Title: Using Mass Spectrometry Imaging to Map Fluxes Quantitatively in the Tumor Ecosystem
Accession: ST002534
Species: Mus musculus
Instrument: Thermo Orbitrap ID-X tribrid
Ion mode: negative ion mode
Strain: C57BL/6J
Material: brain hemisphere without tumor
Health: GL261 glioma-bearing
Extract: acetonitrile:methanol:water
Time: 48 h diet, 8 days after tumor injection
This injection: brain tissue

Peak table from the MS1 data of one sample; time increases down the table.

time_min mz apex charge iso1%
3.75 98.025 3.3e3 - -
3.75 292.892 2.8e3 - -
3.75 732.367 2.4e3 3 82
3.75 254.010 2.2e3 - -
3.75 426.287 2.2e3 - -
3.75 105.936 1.8e3 - -
3.75 521.733 1.5e3 - -
3.78 99.009 3.0e4 - -
3.78 151.025 2.2e4 - -
3.78 99.926 1.6e4 - -
3.78 195.906 7.8e3 1 15
3.78 117.929 7.2e3 - -
3.78 155.046 5.7e3 - -
3.78 90.028 5.1e3 - -
3.78 170.997 3.6e3 - -
3.78 383.047 3.4e3 - -
3.78 114.934 2.8e3 - -
3.78 192.911 2.6e3 - -
3.78 118.927 2.0e3 - -
3.78 226.083 2.0e3 - -
3.78 365.036 1.7e3 - -
3.78 413.880 1.7e3 - -
3.78 390.981 1.6e3 - -
3.78 347.025 1.6e3 - -
3.78 328.964 1.5e3 - -
3.81 152.996 3.0e4 1 6
3.81 145.014 2.6e4 1 5
3.81 78.959 2.5e4 - -
3.81 105.019 2.1e4 - -
3.81 104.043 1.3e4 - -
3.81 149.045 1.1e4 - -
3.81 190.036 8.2e3 - -
3.81 130.087 5.8e3 - -
3.81 270.812 5.8e3 - -
3.81 707.673 4.0e3 3 176
3.81 93.973 1.6e3 - -
3.84 717.695 1.5e4 3 117
3.84 91.021 1.4e4 - -
3.84 709.683 1.2e4 - -
3.84 707.679 9.7e3 3 73
3.84 723.024 5.4e3 - -
3.84 345.023 4.5e3 - -
3.84 233.030 3.3e3 - -
3.84 151.024 2.7e3 - -
3.84 79.030 2.3e3 - -
3.84 710.356 2.2e3 - -
3.87 717.689 1.5e4 3 120
3.87 108.020 8.3e3 - -
3.87 88.040 6.8e3 - -
3.87 142.998 4.3e3 - -
3.87 710.016 3.6e3 - -
3.87 171.139 3.1e3 - -
3.87 239.140 2.8e3 - -
3.87 191.056 1.9e3 - -
3.87 78.780 1.8e3 - -
3.87 717.022 1.7e3 3 142
3.87 114.020 1.6e3 - -
3.87 96.960 1.6e3 - -
3.91 78.706 4.9e3 - -
3.91 78.743 4.8e3 - -
3.91 78.781 3.2e3 - -
3.91 78.743 2.9e3 - -
3.91 78.706 2.9e3 - -
3.91 135.894 2.7e3 - -
3.91 708.650 2.2e3 - -
3.91 632.297 1.7e3 - -
3.91 625.541 1.7e3 - -
3.94 718.364 9.5e3 - -
3.94 708.014 6.7e3 - -
3.94 625.038 4.4e3 - -
3.94 214.022 3.5e3 - -
3.94 152.023 2.8e3 - -
3.97 108.020 1.4e4 - -
3.97 342.567 7.7e3 2 34
3.97 686.136 7.0e3 1 24
3.97 125.900 6.0e3 - -
3.97 132.868 4.6e3 - -
3.97 624.789 4.1e3 2 67
4.00 96.970 9.8e3 - -
4.00 686.146 5.5e3 1 30
4.00 132.900 5.3e3 - -
4.00 135.029 5.0e3 - -
4.00 718.020 4.8e3 - -
4.00 92.025 4.7e3 - -
4.00 87.003 2.5e3 - -
4.00 196.065 1.8e3 - -
4.00 160.098 1.6e3 - -
4.03 178.072 7.3e3 - -
4.03 137.892 4.3e3 - -
4.03 116.072 3.7e3 - -
4.03 187.002 1.8e3 - -
4.06 130.086 2.9e4 - -
4.06 78.959 2.7e4 - -
4.06 129.018 1.0e4 - -
4.06 134.047 7.9e3 - -
4.06 173.056 6.7e3 - -
4.06 197.808 5.9e3 - -
4.06 78.958 5.4e3 - -
4.06 105.018 5.3e3 - -
4.06 130.085 4.7e3 - -
4.06 208.982 3.1e3 - -
4.09 195.811 8.3e3 - -
4.09 350.109 6.9e3 - -
4.09 158.119 5.9e3 - -
4.09 289.055 5.9e3 - -
4.09 88.040 5.8e3 - -
4.09 506.168 5.0e3 - -
4.09 470.190 3.9e3 - -
4.09 774.248 2.7e3 - -
4.09 123.901 2.7e3 - -
4.09 156.946 2.4e3 - -
4.09 136.862 2.3e3 - -
4.09 508.163 1.8e3 - -
4.09 188.093 1.4e3 - -
4.12 267.065 1.8e4 - -
4.12 89.023 1.6e4 - -
4.12 125.900 1.1e4 - -
4.12 173.495 1.1e4 - -
4.12 157.123 1.0e4 - -
4.12 614.286 8.2e3 2 81
4.12 140.986 7.7e3 - -
4.12 536.155 7.1e3 - -
4.12 506.164 5.7e3 - -
4.12 155.002 5.7e3 - -
4.12 92.022 5.7e3 - -
4.12 839.209 5.0e3 - -
4.12 621.546 4.6e3 - -
4.12 202.109 4.6e3 - -
4.12 121.041 3.6e3 - -
4.12 171.139 3.3e3 - -
4.12 199.170 3.3e3 - -
4.12 421.077 3.3e3 - -
4.12 253.217 3.2e3 - -
4.12 803.235 3.1e3 - -
4.12 148.040 2.9e3 - -
4.12 441.090 2.9e3 - -
4.12 134.074 2.8e3 - -
4.12 625.293 2.8e3 - -
4.12 621.795 2.7e3 - -
4.12 204.088 2.5e3 - -
4.12 508.222 2.4e3 - -
4.12 164.072 2.3e3 - -
4.12 264.109 2.2e3 - -
4.12 478.161 2.1e3 - -
4.12 127.015 2.1e3 - -
4.12 459.101 2.1e3 - -
4.12 84.009 1.9e3 - -
4.12 123.022 1.9e3 - -
4.12 294.179 1.8e3 - -
4.12 202.079 1.7e3 - -
4.12 135.045 1.7e3 - -
4.15 535.155 3.1e4 1 16
4.15 126.905 2.8e4 - -
4.15 132.868 1.7e4 - -
4.15 128.035 1.7e4 - -
4.15 132.900 1.4e4 - -
4.15 92.025 1.3e4 - -
4.15 98.967 1.2e4 - -
4.15 77.970 1.1e4 - -
4.15 125.899 8.2e3 - -
4.15 78.967 7.9e3 - -
4.15 119.035 7.2e3 - -
4.15 230.103 7.2e3 - -
4.15 92.928 7.1e3 - -
4.15 114.936 5.4e3 - -
4.15 242.044 5.1e3 - -
4.15 94.925 4.9e3 - -
4.15 327.029 4.5e3 - -
4.15 209.989 3.8e3 - -
4.15 93.019 3.7e3 - -
4.15 121.050 3.6e3 - -
4.15 74.991 3.4e3 - -
4.15 116.934 3.2e3 - -
4.15 138.890 3.2e3 - -
4.15 162.982 2.8e3 - -
4.15 114.020 2.7e3 - -
4.15 87.045 2.5e3 - -
4.15 593.111 2.1e3 - -
4.15 221.155 1.7e3 - -
4.15 211.986 1.7e3 - -
4.15 129.092 1.6e3 - -
4.15 221.067 1.5e3 - -
4.15 68.996 1.5e3 - -
4.15 304.048 1.5e3 - -
4.18 325.032 9.0e3 - -
4.18 187.042 4.9e3 - -
4.18 127.897 3.8e3 - -
4.18 615.040 3.8e3 - -
4.18 178.051 3.5e3 - -
4.18 449.025 3.5e3 - -
4.18 330.069 3.4e3 - -
4.18 91.040 2.7e3 - -
4.18 117.056 2.5e3 - -
4.18 598.150 2.0e3 - -
4.18 625.042 1.9e3 - -
4.18 100.012 1.9e3 - -
4.18 91.024 1.6e3 - -
4.18 155.866 1.6e3 - -
4.18 514.138 1.5e3 - -
4.21 199.805 1.9e4 - -
